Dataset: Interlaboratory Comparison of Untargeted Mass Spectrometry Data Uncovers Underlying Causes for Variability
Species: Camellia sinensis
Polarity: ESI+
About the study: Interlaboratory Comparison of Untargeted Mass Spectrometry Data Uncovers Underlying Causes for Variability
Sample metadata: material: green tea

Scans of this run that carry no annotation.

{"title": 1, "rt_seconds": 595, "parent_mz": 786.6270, "mz_values": [184.074, 185.077], "intensity_values": [999, 66]}

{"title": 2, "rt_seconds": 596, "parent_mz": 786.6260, "mz_values": [184.074, 185.078], "intensity_values": [999, 66]}

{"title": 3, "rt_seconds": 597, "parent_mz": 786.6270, "mz_values": [184.074, 185.076], "intensity_values": [999, 65]}

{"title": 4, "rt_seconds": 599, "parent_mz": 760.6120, "mz_values": [184.074, 185.078], "intensity_values": [999, 65]}

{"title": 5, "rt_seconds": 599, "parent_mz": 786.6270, "mz_values": [184.074, 185.078], "intensity_values": [999, 62]}

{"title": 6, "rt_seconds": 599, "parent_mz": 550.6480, "mz_values": [83.088, 85.102, 97.100, 133.087, 239.237, 313.183, 371.163, 385.181, 511.349, 533.503], "intensity_values": [318, 235, 263, 288, 379, 999, 242, 344, 239, 257]}

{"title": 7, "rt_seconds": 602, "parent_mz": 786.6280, "mz_values": [184.074, 185.077], "intensity_values": [999, 59]}

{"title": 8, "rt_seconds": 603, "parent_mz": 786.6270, "mz_values": [184.074, 185.078], "intensity_values": [999, 70]}

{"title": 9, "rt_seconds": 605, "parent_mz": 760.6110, "mz_values": [184.074, 185.077], "intensity_values": [999, 63]}

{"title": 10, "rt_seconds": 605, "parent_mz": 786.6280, "mz_values": [184.074, 185.076], "intensity_values": [999, 57]}

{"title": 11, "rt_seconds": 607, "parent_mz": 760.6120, "mz_values": [184.074, 185.077], "intensity_values": [999, 62]}

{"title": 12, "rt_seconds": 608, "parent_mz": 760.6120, "mz_values": [184.074, 185.077], "intensity_values": [999, 66]}

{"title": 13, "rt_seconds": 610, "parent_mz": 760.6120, "mz_values": [184.074, 185.077], "intensity_values": [999, 60]}

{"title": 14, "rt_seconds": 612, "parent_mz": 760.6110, "mz_values": [184.074, 185.076], "intensity_values": [999, 57]}

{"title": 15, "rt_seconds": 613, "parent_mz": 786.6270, "mz_values": [184.074, 185.076], "intensity_values": [999, 62]}

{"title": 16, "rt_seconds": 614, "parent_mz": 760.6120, "mz_values": [184.074, 185.077], "intensity_values": [999, 66]}

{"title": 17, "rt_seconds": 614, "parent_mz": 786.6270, "mz_values": [184.074, 185.077], "intensity_values": [999, 59]}

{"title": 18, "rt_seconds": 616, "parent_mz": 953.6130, "mz_values": [952.506, 952.571, 953.487, 953.580, 953.674], "intensity_values": [6, 6, 11, 999, 75]}

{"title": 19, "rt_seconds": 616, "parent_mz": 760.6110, "mz_values": [184.074, 185.077], "intensity_values": [999, 64]}

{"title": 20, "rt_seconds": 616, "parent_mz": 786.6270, "mz_values": [184.074, 185.077], "intensity_values": [999, 65]}

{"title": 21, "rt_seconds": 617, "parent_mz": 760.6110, "mz_values": [184.074, 185.078], "intensity_values": [999, 62]}

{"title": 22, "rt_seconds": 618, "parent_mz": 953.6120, "mz_values": [782.564], "intensity_values": [999]}

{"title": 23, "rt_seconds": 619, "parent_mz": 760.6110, "mz_values": [184.074, 185.077], "intensity_values": [999, 65]}

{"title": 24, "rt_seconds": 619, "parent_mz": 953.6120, "mz_values": [952.565, 953.483, 953.579, 953.674], "intensity_values": [26, 14, 999, 98]}

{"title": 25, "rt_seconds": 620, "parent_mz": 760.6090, "mz_values": [184.074, 185.077], "intensity_values": [999, 64]}

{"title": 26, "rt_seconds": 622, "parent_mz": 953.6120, "mz_values": [357.147, 500.194, 615.401, 645.457, 673.280, 730.623, 782.566, 783.555, 783.592, 784.578, 867.545, 867.603, 868.541, 868.616, 868.656, 869.423, 909.539, 935.550, 951.591], "intensity_values": [153, 171, 284, 161, 163, 204, 999, 670, 343, 194, 717, 166, 925, 207, 204, 219, 200, 196, 162]}

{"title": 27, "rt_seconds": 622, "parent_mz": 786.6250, "mz_values": [184.074, 185.076], "intensity_values": [999, 61]}

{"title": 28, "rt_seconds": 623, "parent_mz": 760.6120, "mz_values": [184.074, 185.077], "intensity_values": [999, 60]}

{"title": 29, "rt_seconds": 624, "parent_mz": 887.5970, "mz_values": [575.265, 576.269, 577.270, 591.261, 592.264, 593.267, 607.257, 608.260, 609.270, 610.274, 611.273, 853.470, 869.557, 870.560, 871.561], "intensity_values": [531, 254, 49, 999, 383, 109, 47, 200, 589, 230, 81, 57, 654, 431, 116]}

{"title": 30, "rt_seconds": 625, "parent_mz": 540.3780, "mz_values": [188.988, 371.163, 496.833, 503.470], "intensity_values": [823, 999, 679, 672]}

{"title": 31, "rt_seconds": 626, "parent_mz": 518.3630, "mz_values": [517.371, 517.440, 518.343, 518.407, 518.452, 518.845], "intensity_values": [24, 15, 999, 36, 13, 559]}

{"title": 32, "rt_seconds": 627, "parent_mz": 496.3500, "mz_values": [371.160], "intensity_values": [999]}

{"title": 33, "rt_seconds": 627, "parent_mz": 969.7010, "mz_values": [969.571, 969.669, 969.762], "intensity_values": [10, 999, 29]}

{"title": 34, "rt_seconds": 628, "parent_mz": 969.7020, "mz_values": [969.569, 969.669, 969.762], "intensity_values": [11, 999, 28]}

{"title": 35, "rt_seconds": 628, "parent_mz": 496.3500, "mz_values": [371.164], "intensity_values": [999]}

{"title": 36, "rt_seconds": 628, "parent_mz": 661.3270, "mz_values": [473.231, 515.245, 516.248, 547.274, 551.326, 575.265, 576.268, 577.272, 601.284, 607.388, 608.392], "intensity_values": [47, 347, 128, 76, 103, 999, 476, 98, 76, 168, 51]}

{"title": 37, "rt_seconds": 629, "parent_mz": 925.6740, "mz_values": [925.544, 925.643, 925.737], "intensity_values": [13, 999, 28]}

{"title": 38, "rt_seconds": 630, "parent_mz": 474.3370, "mz_values": [363.173, 364.178, 419.234], "intensity_values": [999, 227, 492]}

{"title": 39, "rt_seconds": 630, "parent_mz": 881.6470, "mz_values": [880.629, 881.528, 881.617, 881.709], "intensity_values": [6, 10, 999, 28]}

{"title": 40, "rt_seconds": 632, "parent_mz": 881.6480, "mz_values": [607.252], "intensity_values": [999]}
